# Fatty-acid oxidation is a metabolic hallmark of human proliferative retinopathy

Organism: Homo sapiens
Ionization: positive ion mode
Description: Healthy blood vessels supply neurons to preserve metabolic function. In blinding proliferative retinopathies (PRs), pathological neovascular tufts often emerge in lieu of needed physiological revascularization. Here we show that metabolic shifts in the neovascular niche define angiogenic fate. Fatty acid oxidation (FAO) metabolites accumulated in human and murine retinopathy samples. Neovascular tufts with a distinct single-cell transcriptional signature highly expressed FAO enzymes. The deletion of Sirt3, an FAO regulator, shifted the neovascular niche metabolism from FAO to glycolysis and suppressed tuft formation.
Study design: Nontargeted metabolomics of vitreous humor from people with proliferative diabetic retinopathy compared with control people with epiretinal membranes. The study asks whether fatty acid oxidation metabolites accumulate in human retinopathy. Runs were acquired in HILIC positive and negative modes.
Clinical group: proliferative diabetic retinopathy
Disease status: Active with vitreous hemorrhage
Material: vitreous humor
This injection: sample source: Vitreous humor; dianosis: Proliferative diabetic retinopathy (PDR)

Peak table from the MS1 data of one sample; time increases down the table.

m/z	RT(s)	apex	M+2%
96.081	451	1.1e5	-
141.066	452	8.4e5	-
125.130	452	2.6e5	-
456.272	452	2.3e5	-
79.125	452	2.1e5	-
238.088	452	1.5e5	-
129.102	452	1.0e5	-
119.090	452	1.2e6	-
385.199	452	4.1e5	-
123.055	452	2.6e5	-
581.111	452	2.1e5	-
151.084	452	1.9e5	-
317.211	452	1.6e5	-
445.136	452	1.5e5	-
510.038	452	1.4e5	-
100.076	453	4.3e5	-
182.985	453	1.7e5	-
306.075	453	1.7e6	-
118.123	453	4.7e5	-
202.180	453	1.4e5	-
442.050	453	1.3e5	-
399.109	453	1.2e5	-
148.097	454	1.1e6	-
192.061	454	4.3e5	-
130.086	454	2.4e5	-
328.036	454	2.0e5	-
74.024	454	1.6e5	-
102.128	454	1.6e6	-
174.124	455	2.3e5	-
270.978	455	1.3e5	-
176.067	455	1.2e5	-
136.048	456	2.1e5	-
226.069	456	1.8e5	-
83.060	456	6.3e5	-
250.178	456	3.4e5	-
300.107	456	2.7e5	-
203.053	456	1.2e5	-
164.930	457	5.9e5	-
202.069	457	3.3e5	-
130.159	457	3.2e5	-
322.887	457	1.7e5	-
254.899	457	1.7e5	-
134.081	457	1.0e5	-
142.948	457	3.1e5	-
258.168	457	2.4e5	-
232.917	457	1.6e5	-
172.094	457	1.3e5	-
236.186	458	1.7e6	-
144.982	458	8.4e5	-
128.068	458	3.7e5	-
280.212	458	1.3e5	-
242.926	458	8.6e5	-
180.904	458	1.9e5	-
378.900	458	1.6e5	-
174.938	458	1.4e5	-
446.888	458	1.3e5	-
106.086	459	1.1e6	-
266.152	459	3.1e5	-
106.951	459	1.5e5	-
76.076	459	1.2e5	-
394.874	459	1.0e5	-
258.900	459	6.7e5	-
193.998	459	1.3e5	-
494.810	459	1.1e5	-
410.848	459	1.1e5	-
247.129	459	1.0e5	-
132.102	460	1.3e6	-
120.066	460	8.7e5	-
118.065	460	6.5e5	-
260.186	460	5.6e5	-
196.878	460	1.7e5	-
298.142	460	1.2e5	-
74.060	461	7.8e5	-
118.123	461	4.1e5	-
106.050	461	3.9e5	-
426.822	461	1.6e5	-
510.784	461	1.3e5	-
190.912	461	1.3e6	10
212.852	461	5.5e5	-
442.796	461	4.4e5	37
526.758	461	3.9e5	37
358.835	461	3.4e5	-
174.896	461	2.5e5	-
126.921	461	1.4e5	-
321.131	461	1.3e5	-
277.105	461	1.2e5	-
360.833	461	1.2e5	-
610.719	461	1.1e5	-
233.079	461	1.1e5	-
214.084	461	1.1e5	-
458.770	462	7.3e5	42
542.732	462	6.5e5	44
180.003	462	3.9e5	-
374.809	462	2.8e5	-
363.900	462	2.8e5	-
279.939	462	2.8e5	-
294.844	462	1.8e5	-
252.046	462	1.5e5	-
347.926	462	1.5e5	-
210.882	462	1.4e5	-
255.063	462	1.2e5	-
201.089	462	1.1e5	-
376.807	462	1.0e5	-
106.050	463	1.3e6	-
179.982	463	9.2e5	12
349.884	463	2.7e5	-
74.060	463	8.6e5	-
104.071	463	4.9e5	-
102.055	463	4.5e5	-
265.923	463	2.8e5	-
333.910	463	1.8e5	-
351.883	463	1.0e5	-
562.327	464	2.4e5	-
88.039	464	2.3e5	-
122.926	464	2.1e5	-
167.074	464	2.0e5	-
165.988	464	4.6e5	-
212.842	464	1.8e5	-
130.086	465	1.3e6	-
88.112	465	2.3e5	-
116.107	465	2.2e5	-
140.071	466	1.6e5	-
280.154	466	1.5e5	-
266.139	467	2.3e5	-
214.094	467	1.1e5	-
196.868	467	1.3e5	-
115.087	468	2.9e5	-
188.068	468	4.5e5	6
304.102	468	1.8e5	-
150.113	469	1.8e6	-
172.094	469	5.1e5	-
262.084	469	4.7e5	8
242.926	469	3.0e5	-
104.107	469	2.3e5	-
137.069	469	1.1e5	-
246.074	469	1.0e5	-
90.055	469	1.1e6	-
164.128	469	9.2e5	-
149.023	469	6.4e5	-
217.107	469	6.2e5	-
123.055	469	2.7e5	-
224.128	469	2.2e5	-
317.916	470	2.4e5	-
255.098	470	1.9e5	-
285.968	470	4.0e5	7
301.942	470	3.8e5	-
534.296	470	3.1e5	-
360.958	470	3.1e5	-
100.112	470	1.6e5	-
292.970	470	1.4e5	-
344.984	471	8.1e5	14
496.340	471	3.2e5	-
276.996	471	2.6e5	-
388.026	471	2.2e5	19
149.993	471	1.5e6	8
518.322	471	1.4e5	-
120.102	472	1.1e6	-
329.010	472	1.1e6	7
372.052	472	4.7e5	-
245.049	472	3.3e5	-
261.023	472	3.1e5	-
551.069	472	1.1e5	-
313.036	472	7.4e5	-
356.078	472	4.5e5	-
424.066	472	1.1e5	-
508.027	472	1.0e5	-
318.191	473	4.6e5	-
84.911	474	6.1e5	-
304.212	474	4.3e5	-
269.994	474	2.6e5	-
146.118	474	1.7e5	-
184.090	474	1.6e5	-
180.894	474	1.2e5	-
178.053	474	1.1e5	-
245.053	474	1.8e5	-
149.027	474	1.7e5	-
121.105	474	1.4e5	-
288.937	475	1.4e5	-
84.911	475	7.6e5	-
86.909	475	2.8e5	-
131.016	475	1.1e5	-
180.904	475	1.0e5	-
166.123	476	1.2e5	-
241.204	476	9.9e4	-
242.926	476	3.6e5	-
141.000	477	7.9e5	-
134.081	477	3.4e5	-
158.964	477	1.6e5	-
132.066	477	7.4e5	-
100.076	477	6.1e5	-
226.951	477	4.1e5	-
164.930	477	1.3e5	-
86.060	477	1.0e5	-
90.977	478	1.9e5	-
110.060	478	5.0e5	-
158.964	478	1.5e5	-
148.097	478	1.4e5	-
164.921	478	1.4e5	-
120.003	478	1.3e5	-
223.988	478	1.0e5	-
146.081	479	1.4e6	-
90.091	480	1.3e6	-
116.107	480	6.5e5	-
144.982	480	9.5e5	-
149.023	480	6.5e5	-
208.973	480	2.7e5	-
182.985	480	1.3e5	-
147.076	481	1.8e6	-
133.061	481	1.2e6	-
191.040	481	7.2e5	-
177.025	481	6.5e5	-
155.081	481	6.5e5	4
244.154	481	6.4e5	-
192.999	481	4.7e5	-
184.037	481	2.2e5	-
87.055	481	2.1e5	-
327.015	481	1.7e5	-
250.178	481	1.2e5	-
215.093	482	1.5e6	-
513.127	482	6.6e5	-
168.063	482	5.5e5	-
345.076	482	3.3e5	-
529.101	482	2.3e5	-
427.079	482	2.1e5	-
361.050	482	1.9e5	-
222.988	482	1.0e6	15
131.118	482	1.0e6	-
681.178	482	2.3e5	-
697.152	482	1.2e5	-
316.176	482	1.0e5	-
122.096	482	1.0e5	-
167.022	483	1.7e6	-
114.091	483	1.3e6	-
155.043	483	3.6e5	-
391.039	483	3.3e5	15
160.023	483	1.1e5	-
134.117	484	8.3e5	-
559.090	484	3.9e5	18
200.128	484	2.5e5	-
186.029	484	2.1e5	-
151.044	484	2.0e5	-
169.308	484	1.4e5	-
214.084	484	1.1e5	-
543.116	485	1.6e6	-
186.036	485	1.6e6	8
171.076	485	9.4e5	12
124.037	485	3.0e5	-
241.116	485	2.1e5	-
521.126	485	1.2e5	-
375.065	485	1.3e6	-
168.006	485	7.4e5	10
711.167	485	7.2e5	-
170.055	485	6.4e5	-
231.145	485	4.2e5	-
337.109	485	3.8e5	-
193.058	485	3.5e5	-
304.175	485	3.1e5	-
102.055	485	3.1e5	-
147.279	485	2.4e5	-
129.066	485	2.2e5	-
310.999	485	2.1e5	-
727.141	485	2.0e5	-
689.176	485	1.8e5	-
545.114	485	1.8e5	-
331.092	485	1.6e5	-
146.875	485	1.6e5	-
707.149	485	1.3e5	-
353.074	485	1.1e5	-
479.050	486	2.4e5	-
611.168	486	1.9e5	-
535.129	486	1.0e5	-
150.027	486	9.8e4	-
106.086	486	1.4e6	-
695.194	486	1.3e6	-
169.054	486	6.8e5	-
171.062	486	5.0e5	-
544.120	486	2.9e5	-
140.107	486	1.7e5	-
705.149	486	1.5e5	-
168.810	486	1.2e5	-
169.065	486	1.1e5	-
647.101	486	1.0e5	-
443.117	486	1.0e5	-
85.028	486	9.8e4	-
169.063	487	4.3e5	-
376.069	487	1.9e5	-
712.171	487	1.7e5	-
175.119	487	1.6e5	-
168.025	487	1.6e5	-
169.064	487	1.5e5	-
703.180	487	1.3e5	-
216.096	487	1.3e5	-
779.218	487	1.2e5	-
203.114	487	3.2e5	-
619.155	487	1.3e5	-
103.956	487	1.1e5	-
254.139	487	1.0e5	-
529.148	488	1.2e5	-
224.986	488	1.2e5	-
218.125	488	1.5e5	-
513.127	488	1.3e5	-
76.076	489	1.6e6	-
427.079	489	1.9e5	-
214.084	489	1.0e5	-
83.060	490	5.7e5	-
496.137	490	1.9e5	-
327.015	490	1.2e5	-
144.045	490	1.0e5	-
122.063	491	3.5e5	-
117.074	491	1.8e6	-
160.034	491	1.2e6	-
114.091	491	7.6e5	-
328.086	491	2.5e5	-
396.073	491	1.1e5	-
77.073	492	1.9e5	-
176.008	492	1.9e5	-
296.009	493	1.3e5	-
98.058	493	1.2e5	-
124.087	494	6.0e5	-
239.112	494	1.4e5	-
217.129	495	2.9e5	-
158.964	495	1.6e5	-
302.160	495	1.3e5	-
290.160	496	8.3e5	-
217.107	496	6.4e5	-
90.977	496	2.0e5	-
250.178	496	1.7e5	-
266.152	496	1.2e5	-
268.052	497	4.7e5	5
226.951	497	3.9e5	-
164.930	497	1.5e5	-
230.096	497	4.8e5	6
252.078	497	2.2e5	-
242.926	497	1.3e5	-
83.060	498	5.7e5	-
146.118	498	4.9e5	-
132.077	499	1.3e6	-
142.948	499	1.2e5	-
217.107	499	7.1e5	-
174.149	499	4.6e5	-
137.071	500	6.2e5	-
144.982	500	9.6e5	-
104.107	500	8.3e5	-
247.172	500	1.3e5	-
214.094	500	1.1e5	-
133.080	501	1.7e6	-
90.055	501	9.6e5	-
202.119	501	4.6e5	-
130.159	501	2.9e5	-
114.091	501	8.4e5	-
276.181	501	2.5e5	-
312.015	501	1.1e5	-
132.074	502	5.9e5	-
192.014	502	1.5e5	-
132.072	502	1.4e5	-
214.084	502	1.1e5	-
176.041	502	1.2e6	-
176.103	502	1.0e6	-
152.022	502	9.4e5	8
141.000	502	9.4e5	-
118.065	502	7.3e5	-
307.110	502	6.6e5	-
248.164	502	4.6e5	-
371.101	502	3.0e5	18
392.288	502	1.0e5	-
133.074	503	1.1e6	-
438.180	503	1.9e5	-
155.056	503	1.7e5	-
329.092	503	1.6e5	-
137.045	503	1.0e5	-
263.146	503	9.7e5	-
416.198	503	2.9e5	-
351.136	503	1.1e5	-
114.066	504	8.8e5	-
190.119	504	1.5e5	-
113.071	504	1.3e5	-
171.030	504	1.1e5	-
176.103	504	1.8e6	-
198.085	504	7.4e5	-
143.959	505	7.1e5	-
286.128	505	6.2e5	-
220.067	505	3.7e5	-
90.977	505	1.4e5	-
240.102	506	3.2e5	-
247.160	506	1.1e5	-
186.981	507	1.2e6	-
276.144	507	9.8e5	-
152.038	507	1.2e5	-
219.142	508	1.7e6	-
189.123	508	2.3e5	-
240.121	508	1.4e5	-
116.107	508	1.4e5	-
214.085	508	1.0e5	-
149.023	508	7.1e5	-
159.065	508	1.1e5	-
143.959	509	1.5e6	-
140.962	509	5.8e5	-
306.895	509	1.5e5	-
175.108	510	3.5e5	-
181.988	510	7.4e5	-
